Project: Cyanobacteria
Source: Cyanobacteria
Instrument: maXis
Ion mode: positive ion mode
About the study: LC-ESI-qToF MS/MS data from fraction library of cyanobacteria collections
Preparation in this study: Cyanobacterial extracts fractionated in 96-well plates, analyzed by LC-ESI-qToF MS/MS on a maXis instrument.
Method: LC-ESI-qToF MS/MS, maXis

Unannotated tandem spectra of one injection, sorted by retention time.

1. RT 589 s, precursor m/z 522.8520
520.790 35; 520.580 31; 520.000 31; 509.123 35;
482.943 30; 479.373 35; 467.300 37; 441.296 26;
388.066 27; 386.926 26; 350.715 27; 320.859 42;
301.716 29; 271.319 21; 270.308 100; 240.904 26;
216.883 36; 205.923 37; 171.866 36; 138.050 28

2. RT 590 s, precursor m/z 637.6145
620.297 48; 619.293 57; 606.300 29; 589.273 25;
588.266 36; 587.260 45; 578.290 23; 564.263 22;
561.286 29; 560.270 37; 559.269 100; 549.287 32;
546.250 25; 545.256 32; 531.266 38; 531.232 24;
503.244 33; 500.228 29; 486.236 30; 477.214 23;
476.220 24; 459.223 22; 430.953 28; 430.914 47;
362.925 54; 226.950 62; 211.129 24; 158.963 42

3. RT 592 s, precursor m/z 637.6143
621.296 10; 620.294 27; 619.290 79; 588.263 13;
587.267 34; 577.277 8; 561.275 15; 560.272 43;
559.268 100; 550.291 9; 549.282 20; 547.269 8;
546.255 11; 545.254 21; 517.222 17; 503.240 14;
499.212 7; 486.205 20; 477.229 12; 473.235 10;
460.221 10; 459.213 10; 430.909 14; 423.244 10;
422.239 8; 421.238 8; 362.924 12; 226.952 8

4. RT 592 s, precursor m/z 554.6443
554.642 65; 552.378 61; 551.872 69; 551.630 76;
551.447 65; 551.391 85; 543.388 72; 524.371 76;
516.091 65; 469.745 74; 461.908 65; 443.832 72;
420.884 93; 408.325 100; 372.091 87; 366.280 67;
358.772 83; 330.244 81; 308.901 67; 254.287 70;
232.200 65; 226.949 69; 217.120 80; 213.009 98;
210.066 89; 200.956 81; 173.149 69; 158.961 69

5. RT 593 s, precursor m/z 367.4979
365.245 60; 365.135 64; 355.070 52; 338.327 47;
321.123 59; 315.013 45; 305.223 49; 287.033 51;
255.206 77; 252.871 59; 247.245 47; 241.200 49;
220.940 49; 216.918 48; 201.159 100; 184.877 43;
182.945 44; 181.195 53; 173.870 61; 173.131 43;
159.115 64; 146.106 63; 144.093 42; 141.158 43;
131.084 84; 127.112 59; 125.130 45; 121.106 43

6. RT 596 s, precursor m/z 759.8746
758.231 47; 757.488 100; 757.037 44; 746.274 36;
689.622 30; 669.796 30; 648.388 31; 620.062 34;
524.170 33; 522.649 33; 520.932 33; 488.892 35;
448.208 36; 432.158 37; 419.324 33; 410.472 29;
405.260 36; 401.927 35; 372.907 34; 336.155 36;
335.283 31; 329.259 31; 326.880 31; 288.925 36;
269.112 36; 236.918 29; 226.952 44; 216.920 32

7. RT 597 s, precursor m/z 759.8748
759.878 28; 758.045 20; 757.674 23; 757.556 27;
757.477 100; 757.022 19; 756.545 55; 745.491 26;
742.514 28; 741.495 19; 711.620 23; 708.058 25;
648.365 22; 647.435 20; 604.360 25; 561.372 23;
533.312 31; 513.105 20; 494.581 20; 466.532 21;
465.211 21; 438.122 22; 427.290 19; 349.264 25;
321.046 21; 267.092 20; 226.949 20; 149.080 24

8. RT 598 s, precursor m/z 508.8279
504.443 69; 485.014 78; 471.028 70; 467.363 66;
466.759 98; 442.338 89; 440.240 63; 401.029 75;
391.279 80; 374.164 100; 373.718 64; 366.297 63;
329.028 67; 320.230 66; 289.175 67; 271.182 63;
266.290 75; 262.183 70; 258.295 66; 256.262 78;
254.243 64; 225.184 75; 210.121 70; 207.098 70;
188.098 86; 185.040 77; 144.077 63; 129.124 63

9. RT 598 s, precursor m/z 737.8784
735.496 36; 723.482 90; 719.502 54; 706.482 42;
705.457 36; 702.502 55; 701.494 100; 684.492 95;
683.487 47; 629.458 38; 601.196 28; 599.354 30;
543.394 31; 413.311 30; 391.207 43; 351.288 33;
350.265 30; 341.296 58; 340.267 30; 271.173 27;
237.160 33; 236.159 42; 226.947 28; 209.139 41;
189.124 61; 181.117 30; 179.110 27; 158.964 48

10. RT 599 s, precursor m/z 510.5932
508.974 5; 508.580 100; 499.355 5; 472.823 5;
470.169 5; 469.364 6; 469.255 6; 465.113 6;
456.342 6; 442.162 5; 438.238 6; 431.036 6;
379.789 5; 375.219 5; 372.165 5; 335.119 6;
306.887 7; 301.215 6; 289.781 5; 285.290 5;
271.313 5; 269.252 5; 250.910 5; 242.928 7;
232.128 8; 229.968 5; 226.248 6; 186.141 5

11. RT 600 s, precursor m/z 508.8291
507.327 76; 507.243 67; 506.204 49; 485.158 77;
469.329 54; 463.308 55; 437.330 69; 424.178 50;
421.244 47; 417.126 60; 393.233 68; 374.314 60;
373.710 47; 335.260 49; 318.793 55; 313.328 51;
312.796 47; 292.231 63; 285.290 100; 256.303 49;
249.148 56; 222.148 50; 196.153 49; 196.011 49;
188.103 59; 188.073 47; 177.107 74; 167.098 62

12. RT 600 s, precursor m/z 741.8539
739.546 18; 739.474 100; 725.481 13; 723.485 39;
706.471 29; 705.479 15; 689.474 14; 682.044 16;
629.396 14; 543.369 21; 541.358 13; 533.329 13;
505.228 15; 500.410 15; 495.255 13; 469.397 13;
466.535 13; 465.211 13; 435.310 13; 427.281 13;
401.260 21; 393.213 18; 391.204 33; 389.187 14;
301.132 14; 218.266 13; 163.150 15; 141.130 15

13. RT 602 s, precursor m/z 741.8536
740.067 13; 739.736 14; 739.476 100; 724.488 36;
723.590 14; 723.482 28; 705.463 18; 694.682 13;
679.494 14; 676.489 13; 608.875 14; 594.826 13;
584.361 13; 574.766 13; 509.333 15; 488.046 13;
433.266 13; 405.231 13; 392.211 13; 377.133 15;
330.277 17; 303.155 14; 264.921 14; 256.851 15;
252.872 13; 243.089 16; 216.921 14; 184.040 18

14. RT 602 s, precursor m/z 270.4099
256.162 73; 252.260 51; 246.120 51; 244.873 100;
135.113 80; 135.051 64; 118.974 61; 114.136 57

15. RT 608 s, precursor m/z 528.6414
526.817 14; 526.312 23; 525.611 13; 525.303 13;
490.107 12; 467.348 11; 424.986 11; 401.376 12;
390.972 11; 390.862 13; 390.284 11; 389.282 27;
388.843 12; 388.285 100; 387.357 11; 362.298 14;
321.875 12; 321.276 14; 301.212 16; 295.076 13;
272.127 24; 253.156 12; 226.952 22; 162.090 15;
158.961 11; 111.052 15; 105.065 13; 88.922 11

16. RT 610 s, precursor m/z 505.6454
503.818 30; 503.318 29; 485.283 34; 467.340 27;
463.113 29; 459.293 28; 447.161 35; 433.243 31;
424.286 27; 406.319 42; 372.877 54; 371.162 36;
366.304 100; 349.313 33; 329.083 33; 320.874 32;
284.841 28; 256.298 27; 251.145 89; 250.144 73;
239.151 35; 232.890 29; 140.103 36; 139.185 28;
129.077 35; 128.069 63; 111.042 36; 99.041 27

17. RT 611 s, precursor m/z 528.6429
526.368 36; 526.304 51; 526.145 31; 525.613 37;
525.292 31; 524.608 28; 495.356 36; 419.226 31;
418.876 29; 390.296 50; 389.281 56; 388.280 100;
387.812 31; 375.274 31; 374.257 32; 294.942 28;
273.159 40; 272.124 38; 272.101 37; 254.135 36;
226.949 62; 210.113 47; 191.852 28; 188.106 33;
175.135 31; 162.087 40; 158.959 27; 89.044 36

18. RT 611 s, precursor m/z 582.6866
580.630 45; 580.423 35; 580.359 52; 579.922 40;
579.328 42; 568.986 43; 546.911 49; 536.570 39;
530.480 52; 511.263 44; 493.566 45; 488.245 70;
454.104 42; 446.884 48; 446.828 30; 444.863 100;
444.794 40; 442.879 52; 380.923 52; 325.009 42;
307.896 45; 294.941 43; 243.943 48; 242.017 53;
226.951 89; 174.940 55; 174.165 60; 167.919 48

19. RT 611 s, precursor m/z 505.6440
503.375 47; 484.406 44; 473.368 47; 465.165 47;
461.200 50; 452.312 53; 442.322 47; 439.089 43;
437.190 43; 407.784 48; 391.834 50; 367.314 58;
366.292 44; 331.255 42; 282.334 45; 256.297 90;
256.257 52; 252.870 43; 250.146 100; 238.142 50;
226.949 90; 195.066 44; 193.144 42; 184.984 42;
184.889 44; 174.117 57; 140.109 58; 128.068 44

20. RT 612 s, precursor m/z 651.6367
649.435 58; 649.387 31; 647.941 27; 634.300 29;
633.305 68; 588.268 45; 587.261 58; 583.314 27;
577.308 34; 560.274 53; 559.272 75; 549.284 32;
533.242 34; 503.269 70; 503.238 39; 487.212 28;
473.232 36; 462.358 27; 446.815 36; 444.848 26;
362.926 51; 345.932 30; 320.226 29; 253.169 29;
226.952 100; 158.966 29; 146.116 32; 101.865 27

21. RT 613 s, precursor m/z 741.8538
739.614 42; 739.472 100; 736.165 39; 734.800 41;
723.477 96; 720.346 46; 704.546 50; 673.299 54;
668.508 41; 624.509 40; 566.923 40; 540.893 44;
537.990 38; 472.910 50; 391.208 43; 382.831 38;
362.944 40; 352.839 37; 296.972 50; 271.169 38;
252.878 38; 249.151 50; 242.113 39; 226.979 40;
226.951 40; 200.951 40; 199.133 39; 105.071 48

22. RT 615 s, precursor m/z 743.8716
742.300 6; 741.491 100; 740.477 11; 726.492 8;
723.547 6; 705.524 6; 701.434 5; 687.508 9;
648.448 5; 633.396 9; 632.380 7; 631.387 11;
540.894 7; 521.131 6; 498.901 6; 433.248 5;
430.913 6; 405.244 5; 402.289 5; 363.211 5;
362.930 8; 320.878 6; 311.302 6; 299.050 5;
275.092 7; 226.948 10; 163.143 6; 158.958 6

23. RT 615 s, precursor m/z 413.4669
411.473 74; 411.305 22; 411.089 28; 410.470 100;
389.730 26; 371.820 36; 371.160 60; 370.670 41;
304.984 24; 303.138 25; 301.138 36; 255.231 30;
219.175 36; 204.017 43; 191.029 31; 189.010 30;
177.163 34; 171.124 28; 161.133 39; 154.129 38;
135.120 37; 107.048 38

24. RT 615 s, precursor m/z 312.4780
271.320 62; 252.878 75; 236.071 63; 228.228 76;
177.054 52; 168.097 58; 162.904 54; 143.028 54;
107.968 75; 107.079 70; 102.088 69; 63.895 100

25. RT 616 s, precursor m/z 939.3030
920.888 9; 838.864 8; 636.882 10; 622.318 9;
602.202 8; 578.777 8; 566.877 9; 556.863 10;
543.394 9; 498.905 11; 495.298 10; 494.562 13;
473.352 8; 470.320 8; 468.533 15; 467.536 62;
466.533 100; 465.551 8; 450.317 10; 437.206 9;
362.922 11; 275.885 8; 271.999 9; 261.126 10;
250.129 9; 226.951 27; 184.884 10; 173.129 8

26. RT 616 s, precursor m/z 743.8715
741.489 100; 740.478 56; 739.485 12; 725.480 9;
697.501 6; 694.406 6; 669.496 6; 632.388 9;
588.554 6; 585.498 6; 541.841 6; 533.301 9;
501.301 6; 470.783 10; 433.255 6; 421.898 7;
413.258 7; 401.280 6; 391.228 6; 388.831 8;
375.975 6; 362.926 6; 353.104 6; 321.166 6;
308.881 7; 277.177 6; 273.145 7; 200.957 8

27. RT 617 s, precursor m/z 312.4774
310.312 100; 270.096 32; 269.876 45; 254.246 35;
242.850 33; 229.025 40; 218.857 41; 137.864 38;
126.965 28; 102.092 35; 64.065 38

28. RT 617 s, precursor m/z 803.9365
801.552 4; 741.493 7; 739.470 12; 667.799 5;
566.350 4; 532.351 4; 529.921 4; 495.548 4;
432.906 6; 430.909 5; 416.265 4; 414.270 41;
414.230 4; 413.265 100; 352.895 5; 345.263 4;
331.099 4; 313.180 4; 306.895 5; 302.163 4;
301.137 8; 242.928 7; 238.907 4; 226.951 11;
189.016 4; 174.932 5; 171.001 9; 168.097 5

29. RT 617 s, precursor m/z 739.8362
736.496 49; 735.982 27; 735.547 29; 724.508 39;
723.486 37; 722.465 31; 646.372 27; 631.389 29;
596.094 34; 543.362 33; 540.874 29; 536.920 27;
534.571 33; 434.247 29; 413.257 28; 402.257 37;
391.203 29; 390.201 29; 389.198 26; 362.934 29;
330.245 27; 308.843 28; 265.962 33; 226.949 100;
207.135 31; 206.843 31; 200.973 30; 158.968 28

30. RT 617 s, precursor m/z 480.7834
476.850 20; 455.262 22; 449.059 20; 439.322 24;
415.279 21; 414.273 36; 414.205 25; 413.265 100;
367.325 26; 363.006 19; 298.923 26; 271.107 18;
256.303 30; 255.116 25; 228.264 20; 189.035 21;
185.130 25

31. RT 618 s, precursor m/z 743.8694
741.490 100; 740.475 18; 739.471 2; 724.481 4;
687.714 2; 677.302 2; 616.716 2; 603.353 2;
578.866 2; 573.536 2; 556.895 2; 540.886 2;
494.571 3; 482.449 2; 472.907 2; 431.173 2;
405.230 2; 390.193 2; 362.925 4; 337.860 2;
336.939 2; 329.233 2; 320.860 2; 226.949 5;
184.891 2; 158.961 3; 149.058 2; 131.101 2

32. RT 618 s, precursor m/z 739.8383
737.572 55; 737.493 63; 736.507 46; 724.533 50;
708.983 52; 684.639 50; 632.054 56; 620.839 46;
583.289 53; 582.885 59; 571.403 46; 545.380 46;
541.339 72; 502.861 46; 470.824 51; 431.933 51;
405.219 95; 390.189 50; 389.194 82; 336.935 49;
319.258 46; 308.154 45; 294.935 51; 227.957 50;
226.947 100; 197.116 52; 195.922 49; 157.097 48

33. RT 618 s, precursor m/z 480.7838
479.250 48; 478.571 52; 478.080 55; 463.351 45;
448.329 59; 433.804 46; 421.089 52; 414.264 41;
413.986 46; 413.264 100; 410.233 53; 397.208 62;
329.236 52; 274.109 41; 270.321 46; 242.286 53;
199.992 49; 198.016 66; 186.035 52; 63.909 49

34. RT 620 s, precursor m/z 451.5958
449.283 42; 449.202 37; 430.847 37; 414.266 35;
413.334 41; 413.262 100; 404.227 36; 385.173 56;
384.195 39; 381.256 37; 375.836 33; 375.289 43;
375.050 36; 371.183 53; 323.221 42; 268.104 52;
262.108 35; 261.055 33; 214.167 39; 127.861 36;
125.835 44; 105.067 40

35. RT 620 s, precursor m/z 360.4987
358.371 15; 307.278 18; 286.313 22; 227.955 16;
226.949 100; 213.815 19; 158.962 76

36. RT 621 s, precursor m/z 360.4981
358.957 47; 358.356 72; 321.745 55; 226.950 100;
222.920 52; 173.118 45; 159.963 67; 158.963 66;
90.973 46

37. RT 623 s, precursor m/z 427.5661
425.484 19; 425.374 22; 424.491 30; 411.349 25;
409.343 20; 393.351 24; 386.174 19; 379.230 22;
368.290 17; 361.342 17; 313.246 18; 288.918 18;
268.300 21; 226.950 100; 201.122 20; 199.146 17;
188.018 21; 184.124 22; 177.168 18; 177.135 23;
172.990 29; 163.142 20; 158.019 21; 135.113 26;
133.058 20; 127.140 18; 109.101 24; 85.104 18

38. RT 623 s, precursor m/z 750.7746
713.981 10; 713.381 9; 712.388 23; 711.381 58;
710.385 67; 709.378 100; 708.378 8; 693.362 8;
590.887 9; 494.565 12; 492.770 8; 491.362 10;
482.851 9; 442.863 8; 430.945 8; 413.265 27;
410.459 8; 329.244 9; 320.885 10; 305.168 9;
284.917 8; 228.965 8; 226.944 18; 216.921 8;
216.895 8; 209.038 11; 184.883 9; 158.962 19

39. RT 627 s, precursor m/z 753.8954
751.413 8; 750.405 9; 731.102 9; 714.369 7;
713.382 19; 712.380 51; 711.543 9; 711.456 11;
711.376 94; 710.382 71; 709.528 9; 709.378 100;
696.357 14; 695.343 10; 687.729 8; 644.393 7;
634.862 7; 592.696 8; 521.211 10; 381.896 8;
362.931 9; 286.174 9; 270.975 8; 229.109 7;
226.950 21; 216.936 8; 158.962 14; 94.061 8

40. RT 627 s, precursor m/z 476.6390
474.797 49; 474.466 42; 474.320 100; 473.816 39;
461.364 43; 458.388 31; 455.549 41; 454.348 40;
411.346 45; 407.167 49; 406.224 46; 387.273 39;
385.165 56; 362.861 46; 343.124 36; 317.025 46;
306.883 38; 272.944 36; 255.150 42; 252.870 43;
224.906 49; 205.089 46; 177.128 57; 135.078 60

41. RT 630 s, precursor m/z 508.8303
506.492 42; 506.328 64; 503.880 42; 499.045 36;
475.314 41; 474.832 54; 471.087 36; 469.361 38;
451.183 36; 448.272 44; 441.343 45; 439.149 68;
438.776 37; 413.272 36; 397.227 36; 396.904 42;
383.369 38; 374.881 56; 371.237 36; 346.799 37;
306.890 56; 294.925 37; 282.993 42; 276.944 39;
270.315 35; 256.295 69; 226.953 100; 212.015 37

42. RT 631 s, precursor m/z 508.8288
507.329 67; 506.563 84; 505.547 75; 485.067 58;
475.296 59; 456.651 52; 451.791 52; 391.822 52;
380.883 78; 371.158 99; 360.340 47; 359.263 51;
348.862 62; 323.364 46; 284.327 49; 284.256 51;
284.176 53; 282.307 46; 273.300 52; 271.120 51;
270.315 100; 266.251 47; 256.298 72; 256.259 52;
226.949 56; 189.068 52; 185.048 54; 128.070 53

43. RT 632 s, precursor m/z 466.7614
465.227 35; 464.414 38; 464.314 26; 464.271 26;
463.300 44; 460.160 27; 446.082 29; 443.807 27;
440.852 29; 423.309 29; 421.901 27; 403.075 39;
401.143 28; 389.120 31; 385.232 27; 382.223 27;
377.306 26; 355.192 29; 313.929 27; 294.993 27;
270.320 41; 265.199 29; 263.733 26; 242.023 32;
226.946 100; 185.896 26; 182.182 27; 53.059 26

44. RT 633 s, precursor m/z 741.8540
739.466 100; 714.849 73; 706.468 63; 683.488 66;
656.339 69; 641.341 61; 639.378 80; 564.725 77;
541.805 58; 540.888 59; 513.333 93; 491.335 61;
434.260 76; 404.918 59; 404.826 59; 391.204 62;
373.290 75; 368.259 72; 360.322 66; 336.927 68;
335.074 66; 311.298 68; 293.208 65; 254.119 66;
233.129 62; 213.090 63; 200.947 61; 155.069 56

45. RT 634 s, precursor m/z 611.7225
609.946 41; 609.372 53; 608.922 45; 608.672 44;
604.237 54; 603.993 41; 600.443 46; 574.589 40;
545.811 49; 496.827 44; 475.298 45; 444.025 55;
442.868 71; 441.441 47; 430.907 41; 428.787 43;
408.924 46; 404.915 100; 377.990 40; 363.820 41;
343.131 52; 336.960 51; 330.732 52; 320.866 64;
275.118 51; 195.104 44; 158.965 46; 135.000 55

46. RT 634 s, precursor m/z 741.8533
740.217 12; 739.517 11; 739.465 100; 738.529 12;
723.485 11; 677.461 12; 670.601 14; 629.368 12;
608.897 12; 603.377 19; 603.340 14; 566.888 12;
524.829 18; 522.361 14; 471.869 14; 404.909 11;
392.211 11; 391.198 11; 372.260 12; 362.925 11;
339.323 14; 337.197 12; 336.921 14; 279.977 12;
278.242 11; 226.951 40; 216.927 14; 200.949 22

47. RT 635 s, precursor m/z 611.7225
609.445 100; 608.766 44; 608.661 50; 607.152 45;
590.061 41; 583.693 46; 582.907 43; 573.344 44;
570.880 48; 541.836 40; 540.350 44; 520.336 46;
482.842 41; 473.977 41; 472.905 76; 451.343 40;
404.911 64; 388.273 40; 352.804 44; 269.971 49;
251.190 58; 242.934 45; 226.953 52; 216.920 48;
201.162 39; 200.952 49; 173.157 42; 158.964 86

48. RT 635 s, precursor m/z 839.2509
837.689 7; 799.400 7; 797.432 9; 772.829 8;
770.767 8; 703.898 7; 658.283 8; 634.868 21;
566.889 26; 558.403 7; 541.873 7; 498.900 18;
430.913 16; 411.326 7; 398.880 7; 393.375 7;
362.919 16; 314.844 8; 308.825 7; 244.269 7;
242.928 7; 226.997 9; 226.950 100; 226.781 11;
208.038 8; 202.986 9; 158.963 12; 158.019 10

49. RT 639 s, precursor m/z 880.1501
878.591 5; 743.524 4; 742.493 10; 741.492 13;
702.872 3; 599.874 4; 547.352 3; 494.563 5;
492.384 4; 470.367 3; 469.363 17; 463.128 3;
456.323 4; 453.419 4; 453.368 10; 452.354 28;
451.445 4; 451.353 100; 450.954 4; 430.923 4;
426.833 4; 422.658 3; 410.475 3; 362.930 4;
336.836 5; 320.856 3; 292.915 4; 226.949 5

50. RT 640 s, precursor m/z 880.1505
757.831 4; 745.844 3; 743.497 4; 742.499 4;
741.490 19; 674.247 3; 509.330 3; 494.561 3;
477.220 4; 471.361 4; 470.365 7; 469.365 25;
466.264 3; 453.356 11; 452.359 41; 451.356 100;
445.726 3; 420.884 4; 374.884 3; 362.942 3;
356.714 3; 268.846 3; 228.953 3; 226.948 10;
217.101 3; 180.070 3; 169.100 3; 158.961 5

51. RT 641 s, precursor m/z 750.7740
748.844 1; 747.853 3; 746.839 3; 714.546 2;
713.535 1; 713.387 5; 712.385 13; 711.531 2;
711.381 51; 710.385 59; 710.013 1; 709.531 2;
709.381 100; 696.358 2; 695.346 1; 694.351 2;
693.347 3; 692.290 1; 657.126 1; 654.329 2;
653.316 2; 635.868 1; 622.592 1; 511.898 1;
494.569 1; 430.917 2; 324.120 1; 226.951 5
